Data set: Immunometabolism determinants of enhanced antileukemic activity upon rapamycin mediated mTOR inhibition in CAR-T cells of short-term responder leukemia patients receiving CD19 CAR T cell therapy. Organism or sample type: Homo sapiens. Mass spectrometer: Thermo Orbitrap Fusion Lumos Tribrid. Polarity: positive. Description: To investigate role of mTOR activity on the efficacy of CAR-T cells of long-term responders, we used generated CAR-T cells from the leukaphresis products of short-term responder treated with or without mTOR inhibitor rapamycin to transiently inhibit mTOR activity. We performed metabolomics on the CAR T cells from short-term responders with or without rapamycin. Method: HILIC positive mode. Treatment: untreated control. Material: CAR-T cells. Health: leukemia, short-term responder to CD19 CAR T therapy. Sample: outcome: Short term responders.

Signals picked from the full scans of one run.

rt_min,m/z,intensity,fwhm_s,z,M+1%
6.87,179.1067,1.2e5,59,-,-
6.88,75.0997,9.4e5,4,-,-
6.88,113.0458,3.0e5,77,-,-
6.89,74.0988,4.2e5,10,-,-
6.89,690.5065,2.7e5,22,-,-
6.90,121.9661,1.0e6,2,-,-
6.90,117.0658,1.5e5,32,-,-
6.90,127.0502,1.2e5,36,-,-
6.91,125.0903,1.9e5,22,-,-
6.92,200.1281,1.2e5,23,-,-
6.92,268.9984,1.1e5,7,-,-
6.93,81.0447,7.2e5,5,-,-
6.93,144.9889,2.7e5,9,-,-
6.93,186.9932,1.7e5,24,-,-
6.93,147.9773,1.3e5,31,-,-
6.93,229.0199,1.2e5,24,-,-
6.94,111.0553,1.3e6,10,-,-
6.94,99.0917,2.0e5,15,-,-
6.94,341.1820,1.6e5,20,-,-
6.94,98.0601,1.2e5,30,-,-
6.94,239.1061,1.2e5,17,-,-
6.95,97.0760,5.8e5,15,-,-
6.95,87.0916,2.6e5,56,-,-
6.95,131.1624,2.5e5,62,-,-
6.95,152.1071,1.7e5,20,-,-
6.95,256.1756,1.5e5,103,-,-
6.95,293.2226,1.2e5,84,-,-
6.95,141.1022,1.2e5,36,-,-
6.96,228.0198,9.5e5,107,-,-
6.96,112.0393,2.6e5,85,-,-
6.96,141.0910,1.2e5,19,-,-
6.97,248.1699,1.6e5,14,-,-
6.98,105.0658,1.3e6,2,-,-
6.98,137.1073,5.3e5,25,-,-
6.98,364.1423,2.5e5,56,-,-
6.98,101.0710,1.7e5,15,-,-
6.99,88.0504,5.7e5,2,-,-
6.99,73.0760,4.6e5,8,-,-
6.99,74.0988,3.1e5,6,-,-
6.99,224.1759,2.1e5,23,-,-
6.99,163.1230,1.7e5,19,-,-
6.99,193.0063,1.5e5,20,-,-
7.00,139.1230,8.3e5,8,-,-
7.00,337.1429,2.4e5,10,-,-
7.02,88.0505,1.1e6,2,-,-
7.02,136.0618,6.8e5,16,-,-
7.02,88.0757,6.0e5,7,-,-
7.02,121.0841,2.9e5,25,-,-
7.02,181.1700,1.2e5,69,-,-
7.03,247.1667,1.1e6,26,-,-
7.03,101.1074,4.8e5,29,-,-
7.03,95.0603,4.7e5,300,-,-
7.03,145.0972,3.4e5,29,-,-
7.03,100.1121,2.8e5,94,-,-
7.03,164.0567,1.7e5,27,-,-
7.03,106.0650,1.5e5,6,-,-
7.03,205.0036,1.2e5,38,-,-
7.04,141.0659,2.7e5,31,-,-
7.04,180.1496,1.4e5,23,-,-
7.05,166.0723,2.5e5,17,-,-
7.05,85.0284,1.4e5,23,-,-
7.05,98.9842,1.1e5,52,-,-
7.06,85.0760,3.6e5,2,-,-
7.06,160.0798,2.1e5,23,-,-
7.06,551.6319,2.1e5,43,-,-
7.06,144.9893,1.9e5,13,-,-
7.06,127.0978,1.8e5,10,-,-
7.06,98.0712,1.7e5,4,-,-
7.06,72.0807,1.4e5,39,-,-
7.06,129.1022,1.1e6,10,1,8
7.06,86.0964,5.0e5,6,-,-
7.06,815.6962,1.5e5,16,-,-
7.07,360.3624,2.0e5,30,-,-
7.07,134.0964,1.9e5,27,-,-
7.07,186.1601,1.4e5,15,-,-
7.07,151.1230,1.2e5,23,-,-
7.08,128.0706,1.4e5,29,-,-
7.08,226.0824,1.1e5,21,-,-
7.08,522.5968,1.1e5,36,-,-
7.09,115.0865,6.1e5,3,-,-
7.09,196.1445,3.8e5,26,-,-
7.09,701.5588,2.8e5,40,1,48
7.09,90.0913,2.6e5,20,-,-
7.09,114.0662,2.3e5,15,-,-
7.09,689.5590,1.9e5,17,-,-
7.09,238.1916,1.6e5,54,-,-
7.09,196.1808,1.5e5,22,-,-
7.10,111.0553,9.0e5,9,-,-
7.10,81.0447,8.0e5,7,-,-
7.10,170.1288,3.8e5,12,-,-
7.10,106.0692,1.6e5,10,-,-
7.10,203.2199,1.5e5,47,-,-
7.11,88.0756,9.5e5,4,-,-
7.11,75.0553,2.1e5,8,-,-
7.11,106.0651,2.0e5,7,-,-
7.11,262.1915,1.8e5,17,-,-
7.11,401.2069,1.6e5,10,-,-
7.11,546.4880,1.5e5,17,-,-
7.12,86.0964,1.0e6,7,-,-
7.12,182.1652,5.0e5,16,-,-
7.12,197.1648,1.7e5,15,-,-
7.12,432.2802,1.2e5,43,-,-
7.13,202.2165,9.5e5,307,-,-
7.13,156.1131,7.2e5,32,-,-
7.13,102.1314,3.3e5,18,-,-
7.13,333.3347,1.3e5,38,-,-
7.16,550.6285,4.6e5,128,-,-
7.16,102.1236,1.9e5,10,-,-
7.16,312.3627,1.4e5,39,-,-
7.17,813.6835,4.8e5,24,-,-
7.17,232.9983,4.5e5,29,-,-
7.17,368.4249,2.2e5,53,-,-
7.18,137.0985,1.1e5,17,-,-
7.21,725.5569,1.4e5,27,-,-
7.22,721.5062,6.2e5,87,-,-
7.22,814.6868,2.5e5,21,-,-
7.22,706.5913,2.1e5,20,-,-
7.22,473.2644,1.8e5,83,-,-
7.22,236.1759,1.4e5,22,-,-
7.22,443.3052,1.4e5,29,-,-
7.23,73.0760,4.8e5,9,-,-
7.23,82.0525,1.2e5,33,-,-
7.25,675.5433,4.1e5,18,1,44
7.26,119.1260,6.4e5,12,-,-
7.26,122.0812,2.7e5,92,-,-
7.27,81.0447,7.7e5,12,-,-
7.27,88.0757,6.8e5,5,-,-
7.27,102.1318,2.8e5,21,-,-
7.28,286.0730,2.3e5,28,-,-
7.28,304.3001,1.4e5,44,-,-
7.29,115.0866,4.8e5,5,-,-
7.29,106.0651,1.6e5,5,-,-
7.30,124.0869,9.7e5,6,-,-
7.30,235.2381,2.0e5,14,-,-
7.32,139.9879,7.8e5,9,-,-
7.32,102.1327,2.3e5,11,-,-
7.33,537.8789,1.7e5,14,-,-
7.33,181.9790,1.5e5,17,-,-
7.33,196.0040,1.3e5,31,-,-
7.34,154.0050,1.6e5,41,-,-
7.34,199.0390,1.2e5,40,-,-
7.35,167.9641,3.5e5,24,-,-
7.35,202.9942,2.5e5,32,-,-
7.35,183.0615,1.5e5,16,-,-
7.36,163.9684,9.1e5,27,-,-
7.36,157.9746,6.5e5,32,-,-
7.36,165.0509,6.3e5,41,-,-
7.36,165.9653,5.2e5,24,-,-
7.36,524.3708,5.1e5,54,-,-
7.36,199.9989,1.5e5,29,-,-
7.36,429.2895,1.4e5,9,-,-
7.37,204.9949,7.7e5,27,-,-
7.37,159.9700,2.5e5,29,-,-
7.37,203.9712,1.5e5,29,-,-
7.37,155.9742,1.5e5,33,-,-
7.37,197.0008,1.4e5,15,-,-
7.37,284.3313,1.2e5,61,-,-
7.37,154.9774,1.2e5,21,-,-
7.38,256.3000,4.4e5,206,-,-
7.38,201.9757,4.3e5,27,-,-
7.38,241.0966,2.3e5,33,-,-
7.38,175.9853,1.8e5,29,-,-
7.39,92.0369,3.9e5,343,-,-
7.39,167.0484,1.3e5,18,-,-
7.40,124.0869,9.7e5,4,-,-
7.40,206.9919,4.5e5,23,1,16
7.40,203.9955,1.9e5,33,-,-
7.40,164.9671,1.4e5,20,-,-
7.40,97.9913,1.2e5,9,-,-
7.40,202.0136,1.2e5,15,-,-
7.41,103.1313,1.1e6,5,-,-
7.41,123.0804,2.8e5,28,-,-
7.42,139.9879,8.9e5,29,1,8
7.42,214.9876,5.9e5,33,-,-
7.42,162.9689,3.0e5,37,-,-
7.42,218.0233,2.2e5,47,-,-
7.42,202.0003,2.1e5,27,-,-
7.42,457.3044,1.6e5,33,-,-
7.42,102.1315,1.6e5,17,-,-
7.43,162.0087,1.3e6,73,-,-
7.43,175.0012,2.8e5,48,-,-
7.44,238.0977,1.1e5,14,-,-
7.46,184.0030,4.5e5,43,-,-
7.46,176.9966,1.2e5,19,-,-
7.47,214.0597,2.7e5,35,-,-
7.47,525.3743,1.6e5,51,-,-
7.48,124.0869,9.0e5,6,-,-
7.48,240.0469,1.9e5,35,-,-
7.48,124.0243,1.3e5,28,-,-
7.48,722.5094,3.2e5,84,-,-
7.49,95.0604,4.0e5,9,-,-
7.49,187.2250,3.0e5,54,-,-
7.49,180.1092,1.3e5,22,-,-
7.50,241.7055,2.0e5,17,-,-
7.51,86.0964,1.3e6,9,-,-
7.53,175.0287,2.2e5,34,-,-
7.54,235.0499,1.4e6,35,-,-
7.54,241.2038,5.9e5,20,-,-
7.54,97.0760,3.1e5,46,-,-
7.54,291.1077,2.8e5,34,-,-
7.54,204.0197,1.4e5,56,-,-
7.55,81.0447,8.0e5,9,-,-
7.55,173.0332,6.2e5,35,-,-
7.55,216.0278,5.9e5,52,-,-
7.55,158.0125,3.8e5,73,-,-
7.55,238.0487,3.8e5,36,-,-
7.55,197.0332,2.0e5,35,-,-
7.56,119.1260,6.2e5,3,-,-
7.56,237.0474,2.0e5,34,-,-
7.56,158.0021,1.4e5,33,-,-
7.57,522.3552,2.1e5,45,-,-
7.58,234.0579,2.3e5,30,-,-
7.58,759.5640,1.5e5,9,-,-
7.59,119.1259,5.4e5,5,-,-
7.59,156.0066,3.9e5,36,-,-
7.60,124.0869,7.5e5,4,-,-
7.61,95.0604,4.0e5,10,-,-
7.63,81.0447,7.6e5,2,-,-
7.64,102.1319,1.2e5,12,-,-
7.66,237.0905,1.5e5,35,-,-
7.67,119.1260,5.4e5,7,-,-
7.67,496.3396,4.6e5,33,1,27
7.67,92.0369,3.4e5,13,-,-
7.67,200.0231,3.2e5,82,-,-
7.67,481.3997,3.0e5,20,-,-
7.67,157.1699,2.6e5,106,-,-
7.68,81.0447,8.1e5,5,-,-
7.68,257.0194,1.2e5,10,-,-
7.69,86.0964,1.2e6,3,-,-
7.69,290.1171,6.7e5,14,1,13
7.69,348.1698,2.3e5,9,-,-
7.70,277.1911,3.6e5,160,-,-
7.73,86.0964,1.2e6,20,-,-
7.73,164.0069,5.7e5,74,-,-
7.75,81.0447,7.2e5,6,-,-
7.77,122.0964,5.2e5,22,-,-
7.78,94.1356,3.0e5,7,-,-
7.81,119.1260,5.1e5,5,-,-
7.81,95.0604,4.0e5,11,-,-
7.83,815.6973,7.0e5,6,1,43
7.85,81.0447,6.9e5,4,-,-
7.87,400.3422,1.4e5,6,1,33
7.88,119.1259,5.0e5,8,-,-
7.88,95.0603,3.4e5,7,-,-
7.91,75.0997,3.0e5,6,-,-
7.92,120.0808,3.5e5,16,1,15
7.92,123.0804,1.6e5,15,-,-
7.93,124.0869,5.3e5,9,-,-
7.94,101.1073,3.2e5,6,-,-
7.95,75.0997,3.4e5,19,-,-
7.95,733.6209,1.3e5,5,1,45
7.96,530.2877,1.6e5,5,1,36
7.97,81.0447,7.5e5,10,1,7
7.97,811.6681,5.8e5,5,1,50
7.97,426.3195,1.7e5,4,-,-
7.97,727.5715,1.6e5,5,1,27
7.97,835.6660,1.5e5,4,1,44
7.98,799.6682,2.7e5,4,1,38
7.98,74.0984,1.1e5,9,-,-
7.99,785.6525,4.2e5,4,1,52
7.99,787.6669,2.9e5,4,1,49
8.00,119.1259,5.1e5,5,-,-
8.00,504.0408,1.8e5,43,-,-
8.00,182.0368,1.2e5,3,-,-
8.01,125.1073,7.5e5,5,-,-
8.01,94.1356,5.7e5,9,-,-
8.01,677.5587,3.5e5,4,1,44
8.01,759.6369,1.8e5,3,1,44
8.01,487.0141,1.6e5,43,-,-
8.02,95.0603,3.7e5,3,-,-
8.03,731.6056,9.0e5,4,1,49
8.03,729.5901,3.1e5,4,1,61
8.05,717.5899,5.1e5,3,1,47
8.05,268.9985,1.1e5,15,-,-
8.06,86.0964,1.3e6,23,-,-
8.06,184.0734,1.1e6,5,1,7
8.06,78.1747,6.9e5,4,-,-
8.06,95.0604,3.8e5,10,-,-
8.06,371.2643,2.6e5,4,2,46
8.06,78.2862,2.4e5,4,-,-
8.07,94.1356,7.8e5,6,-,-
8.07,725.5563,6.3e5,5,1,46
8.07,761.6273,5.5e5,4,1,51
8.07,78.1762,3.2e5,4,-,-
8.07,98.9842,2.2e5,5,-,-
8.07,124.9998,1.2e5,4,-,-
8.07,508.3757,1.2e5,6,-,-
8.08,689.5590,7.2e5,4,1,46
8.08,299.0104,3.4e5,49,-,-
8.08,301.0085,3.1e5,54,-,-
8.09,81.0447,7.5e5,25,-,-
8.09,101.1073,3.6e5,8,-,-
8.09,434.3393,1.2e5,3,-,-
8.10,119.1259,5.2e5,8,-,-
8.11,343.2955,1.6e5,15,-,-
8.12,122.0964,3.4e5,6,-,-
8.12,92.0369,3.1e5,5,-,-
8.13,134.1175,2.2e5,11,-,-
8.16,101.1073,3.4e5,3,-,-
8.16,544.3391,1.3e5,4,-,-
8.17,494.3605,1.2e5,5,1,37
8.17,480.3446,1.2e5,7,-,-
8.18,124.0869,4.7e5,5,-,-
8.18,112.0505,1.6e5,9,-,-
8.20,119.1259,4.8e5,3,-,-
8.20,115.1230,3.2e5,45,-,-
8.23,130.1590,6.7e5,11,-,-
8.23,122.0964,3.1e5,11,-,-
8.24,180.0387,1.8e5,53,-,-
8.26,546.3534,1.7e5,3,1,28
8.27,243.1123,5.6e5,9,-,-
8.27,92.0369,3.1e5,22,-,-
8.27,544.3391,1.3e5,5,1,42
8.29,522.3552,8.8e5,4,1,30
8.31,101.1073,4.1e5,8,-,-
8.31,510.3552,1.6e5,4,-,-
8.32,182.1652,3.5e5,9,-,-
8.32,100.1121,2.2e5,22,-,-
8.32,466.3290,1.5e5,5,1,26
8.33,510.3915,1.2e5,4,1,46
8.34,300.2781,1.3e5,4,2,46
8.35,481.3998,4.4e5,6,1,39
8.35,101.1073,4.0e5,6,-,-
8.35,139.1230,3.2e5,17,-,-
8.35,526.2926,1.4e5,5,1,29
8.35,528.3080,1.3e5,4,1,43
8.35,494.3240,1.2e5,5,-,-
8.36,241.2038,6.1e5,9,2,29
8.36,247.1667,3.6e5,35,-,-
8.36,261.0779,3.5e5,81,-,-
8.36,267.9680,2.8e5,29,-,-
8.36,269.9663,2.6e5,28,-,-
8.36,625.5188,1.8e5,15,-,-
8.37,502.2927,4.1e5,4,1,29
8.37,75.0997,3.4e5,11,-,-
8.37,438.2981,1.3e5,5,1,37
8.38,482.3604,2.8e5,4,1,24
8.39,322.1544,3.5e5,17,-,-
8.39,480.3085,1.1e5,5,-,-
8.40,237.0905,3.1e5,14,-,-
8.40,152.0473,1.7e5,39,-,-
8.40,236.1759,1.6e5,6,-,-
8.41,264.1014,7.1e5,38,-,-
8.41,124.0869,5.1e5,17,-,-
8.41,262.0857,5.1e5,122,-,-
8.41,122.0964,3.2e5,14,-,-
8.41,243.0994,2.3e5,4,-,-
8.42,130.1590,4.7e5,9,-,-
8.43,104.1018,3.3e5,5,-,-
8.44,104.1010,4.5e5,3,-,-
8.46,651.5346,1.4e5,5,-,-
8.47,655.5650,1.8e5,6,1,39
8.48,101.1073,3.0e5,10,-,-
8.48,482.3239,2.1e5,5,-,-
8.49,625.5191,5.4e5,5,1,50
8.49,653.5499,2.3e5,6,1,48
8.49,838.5571,2.2e5,5,1,40
8.49,836.5427,1.3e5,6,1,60
8.50,81.0447,7.3e5,26,-,-
8.50,73.0760,3.4e5,2,-,-
8.50,887.5631,3.1e5,6,1,59
8.51,170.1288,5.1e5,6,1,14
8.51,814.5581,1.4e5,5,-,-
8.52,599.5033,1.6e5,5,1,48
8.52,87.0917,1.6e5,56,-,-
8.52,309.1230,1.5e5,6,-,-
8.53,136.0618,1.6e5,6,-,-
8.53,267.2068,1.5e5,24,-,-
8.53,778.5579,1.5e5,4,1,42
8.54,605.5498,6.9e5,5,1,38
8.54,327.1412,6.0e5,4,1,10
8.54,880.5893,1.5e5,5,1,44
8.54,788.5427,1.4e5,5,1,59
8.55,603.5346,7.1e5,5,1,44
8.55,790.5581,6.7e5,5,1,45
8.55,269.0882,6.7e5,5,1,11
8.55,265.1773,2.8e5,11,-,-
8.55,234.1966,1.6e5,32,-,-
8.55,601.5181,1.4e5,5,1,40
8.55,392.2464,1.4e5,30,1,30
8.56,140.0019,1.3e6,7,-,-
8.56,85.0760,4.4e5,2,-,-
8.56,291.0702,3.5e5,4,1,12
8.56,377.1454,2.3e5,4,-,-
8.57,129.1022,6.8e5,4,1,6
8.57,125.1073,6.2e5,8,1,10
8.57,117.1135,4.9e5,3,-,-
8.57,95.0603,3.0e5,3,-,-
8.57,153.0903,2.5e5,3,-,-
8.57,106.0862,2.4e5,18,-,-
8.57,577.5185,2.3e5,5,1,41
8.57,118.0863,1.8e5,32,-,-
8.57,274.0857,1.2e5,7,-,-
8.58,85.0760,1.0e6,3,1,5
8.58,124.0869,7.5e5,6,-,-
8.58,86.0964,6.3e5,6,-,-
8.58,156.9840,4.2e5,3,-,-
8.58,251.0697,4.0e5,12,-,-
8.58,97.0760,2.4e5,18,-,-
8.61,115.0866,1.4e5,5,-,-
